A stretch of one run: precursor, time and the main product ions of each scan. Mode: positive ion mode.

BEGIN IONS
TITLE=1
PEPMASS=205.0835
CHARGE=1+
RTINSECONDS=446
83.9295 5
84.9596 14
96.9625 8
98.9865 5
102.9481 4
127.9558 11
140.9532 5
144.9924 8
145.9664 24
158.9639 10
159.0129 8
159.9466 8
163.0025 15
163.9767 17
172.9853 10
175.0016 4
176.9803 10
177.9561 45
187.0004 6
190.9959 100
191.9705 35
205.0820 25
END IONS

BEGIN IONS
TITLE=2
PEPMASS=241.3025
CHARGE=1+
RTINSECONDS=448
159.0652 27
181.0470 100
182.0504 7
END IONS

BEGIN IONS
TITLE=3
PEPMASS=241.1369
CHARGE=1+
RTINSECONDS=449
159.0657 31
181.0468 100
218.1574 5
218.1970 9
END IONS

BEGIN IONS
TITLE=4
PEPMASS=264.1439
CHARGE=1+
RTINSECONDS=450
84.9597 46
158.9276 34
176.9381 11
177.1264 7
186.9219 15
188.9701 11
190.9850 30
191.0683 14
202.9854 46
204.9325 23
206.9818 16
208.9579 8
214.9175 15
219.9987 15
220.9947 100
232.9259 98
233.0004 31
246.9420 10
249.9615 10
250.0141 11
250.9408 45
251.0031 49
END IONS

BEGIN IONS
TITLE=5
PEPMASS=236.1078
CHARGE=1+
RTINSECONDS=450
57.0338 4
84.9596 7
90.9764 6
159.0652 36
160.0683 16
163.0024 6
174.9539 22
178.9478 4
188.9692 8
190.9505 6
190.9961 17
192.9641 72
193.9643 6
204.9642 33
205.0110 9
205.0836 5
205.9643 4
206.9797 20
208.9579 20
218.9800 7
222.9745 100
223.9729 10
END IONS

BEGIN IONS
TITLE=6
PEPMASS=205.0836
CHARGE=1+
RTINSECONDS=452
83.9300 5
84.9596 13
96.9626 9
102.9480 5
127.9562 9
140.9531 6
144.9586 5
144.9927 7
145.9661 28
158.9640 13
159.0143 10
159.9451 8
163.0023 14
163.9768 24
172.9844 13
175.0019 5
176.9784 8
177.9560 46
187.0014 6
190.9957 100
191.9710 41
205.0819 30
END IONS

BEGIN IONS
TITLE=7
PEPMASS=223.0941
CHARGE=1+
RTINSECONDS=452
74.9524 3
84.9596 20
90.9471 4
102.9698 3
105.9344 5
123.9460 3
127.9556 3
145.9666 8
149.0230 5
149.9606 8
162.9964 6
163.0282 5
163.9774 10
167.9715 4
177.9649 23
177.9908 3
191.0250 5
191.9789 3
195.9762 3
205.0818 3
208.9594 4
223.0934 100
END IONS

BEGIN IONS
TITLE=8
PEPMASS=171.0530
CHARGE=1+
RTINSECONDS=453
72.0444 5
78.9497 5
88.9525 25
89.0709 9
106.9637 4
112.9658 9
114.9708 10
115.9697 4
128.9866 13
129.9857 5
143.0022 8
155.0022 7
157.0179 100
158.0169 45
END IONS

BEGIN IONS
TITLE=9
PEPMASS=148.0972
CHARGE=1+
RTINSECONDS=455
84.9597 100
88.0756 3
102.9702 16
120.9808 4
END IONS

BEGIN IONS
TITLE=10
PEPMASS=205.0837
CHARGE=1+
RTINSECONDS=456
83.9298 6
84.9597 15
96.9624 8
98.9868 4
102.9488 4
127.9556 9
140.9520 6
144.9928 8
145.9667 28
158.9633 11
159.0131 10
159.9462 8
163.0038 13
163.9769 26
172.9855 11
175.0023 4
176.9811 8
177.9563 49
181.9867 5
190.9961 100
191.9708 43
205.0828 34
END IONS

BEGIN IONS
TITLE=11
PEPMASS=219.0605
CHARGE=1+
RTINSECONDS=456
84.9603 4
156.9919 5
172.9517 4
172.9866 3
175.0012 14
186.9998 17
189.0173 3
190.9946 17
191.0607 4
203.1446 4
205.0115 100
219.0621 85
END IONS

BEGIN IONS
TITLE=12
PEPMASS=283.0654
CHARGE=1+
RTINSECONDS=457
84.9596 5
95.0847 7
130.9818 62
171.0288 6
209.0291 4
219.0622 4
223.0415 6
225.0610 7
237.0704 17
251.0371 30
268.9241 6
268.9810 4
269.0492 100
270.0501 8
283.0639 5
END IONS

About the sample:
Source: Mus musculus
Mass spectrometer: Q Exactive HF
Material: pancreatic islets
Title: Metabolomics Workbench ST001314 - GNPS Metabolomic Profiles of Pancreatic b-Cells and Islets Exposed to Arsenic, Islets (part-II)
